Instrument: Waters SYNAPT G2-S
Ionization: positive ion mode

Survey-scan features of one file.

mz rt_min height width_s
394.438 6.07 1.9e2 32
140.002 6.08 4.0e2 25
209.154 6.08 2.4e2 7
333.025 6.08 1.6e2 9
429.088 6.08 1.6e2 11
392.246 6.08 1.5e2 18
801.250 6.10 3.0e2 18
418.243 6.10 1.5e2 5
199.181 6.12 2.6e2 7
763.214 6.14 3.4e2 11
415.031 6.14 1.9e2 12
810.368 6.14 1.7e2 21
277.103 6.14 1.5e2 13
286.306 6.17 1.6e2 10
332.980 6.17 1.5e2 9
688.201 6.19 4.0e2 8
194.153 6.19 3.0e2 23
551.629 6.22 4.9e2 26
366.408 6.22 3.1e2 9
423.200 6.22 2.8e2 10
802.240 6.23 2.8e2 6
144.102 6.23 2.0e2 27
376.355 6.23 1.9e2 12
312.362 6.23 1.6e2 24
224.126 6.23 1.5e2 12
637.301 6.25 1.7e2 17
724.334 6.27 2.9e2 4
530.527 6.27 2.5e2 23
522.594 6.27 1.8e2 20
315.082 6.27 1.7e2 8
339.228 6.27 1.6e2 14
500.477 6.28 1.6e2 25
365.104 6.30 2.2e2 18
332.965 6.30 1.9e2 18
516.547 6.30 1.7e2 7
125.082 6.30 1.5e2 20
162.111 6.32 3.1e2 18
460.480 6.32 2.7e2 6
261.130 6.32 1.7e2 17
169.132 6.34 4.7e2 17
762.228 6.34 2.6e2 4
429.086 6.35 2.4e2 20
181.170 6.35 1.8e2 16
536.162 6.37 2.9e2 27
280.095 6.37 2.3e2 8
375.096 6.37 2.1e2 28
837.230 6.39 3.2e2 21
260.207 6.39 2.0e2 22
374.340 6.39 1.8e2 16
306.306 6.40 3.9e2 40
779.154 6.40 2.4e2 5
368.425 6.40 2.3e2 8
615.402 6.40 1.9e2 26
705.120 6.40 1.8e2 8
502.496 6.40 1.7e2 28
298.149 6.42 2.8e2 9
472.447 6.42 1.9e2 10
389.399 6.42 1.6e2 10
836.235 6.44 4.8e2 23
418.241 6.44 2.2e2 16
149.024 6.44 2.2e2 7
401.119 6.44 2.0e2 16
165.112 6.44 1.7e2 14
779.134 6.46 2.7e2 9
375.099 6.46 2.4e2 6
256.963 6.46 2.0e2 10
537.164 6.46 1.9e2 29
394.439 6.46 1.7e2 11
346.346 6.46 1.7e2 15
363.373 6.46 1.6e2 27
242.284 6.48 2.3e2 8
230.140 6.48 2.1e2 17
138.055 6.48 1.9e2 12
209.153 6.48 1.7e2 12
763.216 6.50 3.4e2 13
326.381 6.50 1.9e2 9
503.106 6.50 1.8e2 35
800.234 6.52 2.9e2 15
613.180 6.52 2.5e2 9
335.340 6.52 2.5e2 25
125.108 6.52 1.9e2 21
156.065 6.54 4.1e2 15
802.245 6.54 2.1e2 17
474.465 6.54 1.9e2 11
365.155 6.55 2.1e2 6
254.102 6.55 1.7e2 7
356.067 6.57 2.2e2 32
332.305 6.57 2.0e2 18
528.508 6.59 2.5e2 24
389.398 6.59 1.9e2 13
516.532 6.60 2.4e2 7
638.295 6.60 1.9e2 8
764.216 6.60 1.7e2 24
173.079 6.60 1.6e2 21
194.115 6.62 3.9e2 3
551.630 6.62 3.3e2 11
422.470 6.62 2.6e2 15
472.449 6.62 2.1e2 40
836.225 6.64 4.7e2 6
762.227 6.64 3.3e2 4
341.017 6.64 2.2e2 13
207.031 6.64 1.5e2 16
705.126 6.66 3.9e2 6
236.148 6.66 3.4e2 7
242.284 6.66 1.9e2 7
810.367 6.66 1.5e2 17
294.172 6.67 2.8e2 5
171.150 6.67 2.6e2 21
375.096 6.67 2.4e2 10
159.007 6.67 2.0e2 31
570.593 6.69 2.6e2 12
376.353 6.69 2.3e2 18
637.299 6.69 2.0e2 10
182.190 6.71 4.0e2 17
401.216 6.71 2.8e2 7
376.358 6.72 2.5e2 10
363.368 6.72 1.8e2 24
538.160 6.75 1.8e2 30
281.090 6.75 1.5e2 8
169.133 6.77 3.3e2 8
429.087 6.77 2.1e2 17
530.525 6.77 2.0e2 15
542.563 6.77 1.9e2 12
312.360 6.79 1.7e2 14
800.237 6.80 2.3e2 10
357.064 6.80 1.8e2 6
762.227 6.82 3.2e2 4
762.207 6.84 4.8e2 7
402.412 6.84 1.7e2 5
258.278 6.86 4.1e2 5
537.167 6.86 2.2e2 17
267.000 6.86 1.6e2 5
408.361 6.86 1.5e2 12
275.105 6.87 2.4e2 9
392.246 6.87 1.7e2 8
688.202 6.89 3.6e2 15
424.198 6.89 1.6e2 14
570.593 6.91 2.3e2 10
689.195 6.91 2.1e2 34
799.254 6.92 2.8e2 18
230.140 6.92 2.4e2 17
763.222 6.92 2.1e2 11
139.123 6.92 2.0e2 42
242.283 6.92 1.7e2 18
129.138 6.92 1.5e2 37
415.035 6.94 3.4e2 32
199.180 6.94 1.8e2 11
247.165 6.96 1.8e2 40
500.480 6.96 1.8e2 26
802.244 6.98 1.9e2 19
389.393 6.98 1.8e2 23
615.399 6.98 1.6e2 19
781.153 6.99 1.7e2 15
810.372 6.99 1.7e2 16
348.324 7.02 2.6e2 18
638.300 7.02 2.0e2 27
762.196 7.02 1.8e2 9
538.157 7.02 1.8e2 15
724.334 7.02 1.6e2 27
181.107 7.02 1.6e2 9
164.090 7.02 1.6e2 11
612.191 7.02 1.5e2 14
402.407 7.04 2.4e2 19
705.129 7.06 2.4e2 33
376.359 7.06 1.6e2 8
346.347 7.06 1.6e2 13
267.133 7.07 2.2e2 16
177.115 7.09 1.8e2 10
439.171 7.11 3.7e2 44
194.154 7.11 3.2e2 37
529.514 7.11 1.6e2 10
537.161 7.12 2.1e2 9
474.465 7.12 1.9e2 8
209.171 7.12 1.7e2 16
402.094 7.12 1.7e2 10
169.130 7.14 3.1e2 8
373.182 7.14 1.7e2 12
326.377 7.16 4.6e2 56
366.404 7.16 2.2e2 7
217.104 7.18 3.5e2 10
615.398 7.18 1.5e2 13
801.240 7.21 2.9e2 14
415.035 7.21 2.9e2 12
356.065 7.21 1.7e2 17
139.123 7.21 1.7e2 16
516.538 7.23 3.0e2 14
401.215 7.23 2.7e2 22
150.112 7.24 2.9e2 22
402.411 7.24 2.0e2 7
516.543 7.24 1.9e2 11
199.178 7.24 1.5e2 12
368.421 7.24 1.5e2 17
375.095 7.26 3.3e2 16
530.522 7.26 2.1e2 7
376.357 7.29 3.3e2 8
230.138 7.29 2.5e2 12
136.062 7.29 1.7e2 11
148.088 7.29 1.5e2 14
836.249 7.31 2.2e2 8
488.507 7.31 1.9e2 24
156.149 7.31 1.8e2 28
327.201 7.31 1.7e2 7
275.105 7.32 2.4e2 32
418.241 7.32 1.6e2 12
762.207 7.34 4.2e2 7
348.324 7.34 3.1e2 18
356.068 7.34 2.7e2 19
359.123 7.34 1.7e2 23
199.192 7.34 1.5e2 16
341.016 7.36 3.6e2 10
209.171 7.36 2.0e2 7
346.309 7.36 1.6e2 23
221.083 7.36 1.5e2 10
363.370 7.38 2.0e2 8
638.304 7.38 1.9e2 23
368.425 7.38 1.7e2 24
209.152 7.39 2.6e2 7
306.304 7.41 3.5e2 47
837.242 7.41 2.1e2 13
439.166 7.43 2.9e2 12
170.080 7.43 2.0e2 25
149.024 7.43 1.9e2 18
526.431 7.43 1.8e2 8
173.080 7.43 1.7e2 17
799.244 7.44 4.2e2 29
194.117 7.44 3.8e2 13
763.210 7.44 3.5e2 9
226.179 7.44 2.4e2 37
366.409 7.44 2.0e2 15
550.636 7.44 1.5e2 10
129.138 7.44 1.5e2 29
800.242 7.46 3.7e2 6
335.338 7.46 3.4e2 14
500.482 7.46 2.0e2 6
424.200 7.46 1.9e2 7
144.102 7.46 1.9e2 10
280.096 7.46 1.9e2 11
111.091 7.48 3.6e2 17
281.052 7.48 3.2e2 10
837.232 7.48 2.3e2 12
724.333 7.48 2.2e2 12
638.296 7.48 1.6e2 8
763.219 7.50 2.2e2 17
474.464 7.50 1.6e2 32
472.450 7.51 2.1e2 7
536.163 7.53 3.9e2 13
781.151 7.53 2.0e2 10
187.126 7.53 1.5e2 9
528.510 7.56 2.5e2 21
502.497 7.56 1.9e2 12
118.086 7.58 2.3e2 16
800.250 7.58 2.2e2 13
401.214 7.59 2.3e2 18
359.125 7.59 2.1e2 6
488.506 7.59 1.9e2 26
169.133 7.61 4.0e2 19
394.441 7.61 1.6e2 9
688.202 7.63 4.2e2 4
335.343 7.63 2.6e2 4
446.131 7.63 2.1e2 48
810.373 7.63 1.7e2 26
705.130 7.63 1.6e2 39
280.099 7.63 1.5e2 9
503.103 7.64 2.0e2 17
537.158 7.64 2.0e2 10
761.229 7.68 4.8e2 7
194.154 7.68 3.3e2 8
140.002 7.68 3.2e2 17
230.139 7.68 1.9e2 16
306.303 7.70 3.6e2 13
762.200 7.71 2.2e2 9
689.192 7.73 2.8e2 13
415.037 7.73 2.0e2 21
207.032 7.73 1.9e2 5
500.479 7.73 1.6e2 17
573.191 7.75 2.5e2 10
242.283 7.75 2.0e2 23
537.164 7.75 1.7e2 23
487.155 7.76 2.3e2 9
125.107 7.76 2.1e2 17
165.114 7.76 1.8e2 13
168.047 7.76 1.8e2 8
536.155 7.78 1.9e2 12
764.206 7.78 1.5e2 5
280.094 7.80 2.6e2 12
799.234 7.80 2.1e2 14
159.008 7.80 1.5e2 8
439.171 7.83 4.1e2 17
402.407 7.83 2.7e2 23
724.333 7.83 2.0e2 23
146.165 7.84 1.6e2 9
133.063 7.86 2.7e2 13
836.241 7.88 4.5e2 15
312.360 7.88 2.1e2 15
299.148 7.90 2.1e2 35
294.172 7.93 1.5e2 23
810.370 7.95 2.0e2 21
530.526 7.96 3.0e2 8
280.096 7.96 2.5e2 6
724.343 7.96 2.2e2 7
528.510 7.98 2.5e2 15
613.173 7.98 1.6e2 6
348.322 8.00 3.2e2 13
689.197 8.00 2.6e2 6
385.145 8.00 2.0e2 7
181.169 8.00 1.8e2 30
275.105 8.02 2.3e2 41
294.172 8.02 2.0e2 9
209.152 8.02 1.6e2 18
780.151 8.03 2.0e2 27
230.136 8.03 1.7e2 16
613.180 8.05 2.6e2 25
269.300 8.07 3.2e2 10
611.171 8.07 2.7e2 12
801.246 8.07 2.4e2 25
242.286 8.07 2.0e2 13
129.102 8.07 1.8e2 32
136.062 8.10 3.0e2 13
401.117 8.10 2.4e2 25
256.117 8.10 1.7e2 7
538.163 8.10 1.7e2 13
199.179 8.10 1.6e2 7
522.594 8.10 1.5e2 22
140.001 8.11 2.7e2 14
779.145 8.11 2.3e2 12
810.377 8.11 2.0e2 7
346.308 8.11 1.8e2 19
488.507 8.13 1.7e2 13
470.268 8.15 2.4e2 10
402.097 8.15 1.6e2 14
332.305 8.15 1.5e2 36
312.362 8.16 2.8e2 7
415.033 8.16 2.7e2 17
536.155 8.16 2.7e2 7
429.239 8.16 1.9e2 8
166.109 8.18 2.3e2 3
659.228 8.18 1.9e2 25
706.131 8.20 1.9e2 14
615.399 8.20 1.6e2 14
836.220 8.22 3.1e2 11
401.217 8.22 2.6e2 17
132.102 8.23 3.1e2 8
800.242 8.23 2.9e2 21
275.102 8.23 2.2e2 11
460.476 8.23 1.7e2 23
415.036 8.25 3.4e2 4
247.164 8.25 1.9e2 8
570.596 8.25 1.6e2 14
281.088 8.25 1.6e2 34
226.180 8.27 2.5e2 5
144.102 8.27 2.0e2 46
199.179 8.28 1.8e2 12
315.082 8.30 3.8e2 4
613.173 8.32 1.9e2 16
124.087 8.34 4.6e2 11
194.117 8.34 3.8e2 14
178.950 8.34 2.3e2 5
385.145 8.34 2.1e2 19
638.291 8.34 1.9e2 8
129.138 8.34 1.8e2 22
459.195 8.34 1.7e2 5
724.329 8.34 1.5e2 11
763.216 8.36 3.2e2 14
280.095 8.36 2.3e2 25
166.108 8.36 1.5e2 7
388.395 8.38 3.8e2 12
422.470 8.38 2.0e2 39
538.161 8.38 1.9e2 12
196.877 8.38 1.8e2 15
534.251 8.38 1.6e2 7
149.025 8.38 1.6e2 10
356.071 8.42 1.6e2 19
401.122 8.43 2.3e2 23
392.243 8.43 1.8e2 33
366.406 8.43 1.5e2 10
643.252 8.43 1.5e2 40
810.368 8.45 2.4e2 26
550.628 8.50 4.1e2 21
764.213 8.50 2.1e2 6
259.117 8.50 1.8e2 9
181.166 8.50 1.5e2 9
326.376 8.52 4.6e2 55
348.324 8.52 3.4e2 39
282.050 8.52 1.7e2 10
402.413 8.52 1.7e2 13
781.150 8.52 1.7e2 22
326.964 8.54 1.6e2 11
180.105 8.55 2.3e2 8
402.407 8.55 2.3e2 13
159.007 8.55 2.0e2 16
418.237 8.55 1.8e2 12
294.172 8.55 1.8e2 13
148.086 8.57 1.6e2 8
356.065 8.57 1.6e2 12
659.222 8.59 1.9e2 15
213.239 8.61 1.8e2 17
762.224 8.63 4.1e2 12
258.278 8.63 3.8e2 98
424.199 8.63 1.8e2 24
550.635 8.63 1.7e2 8
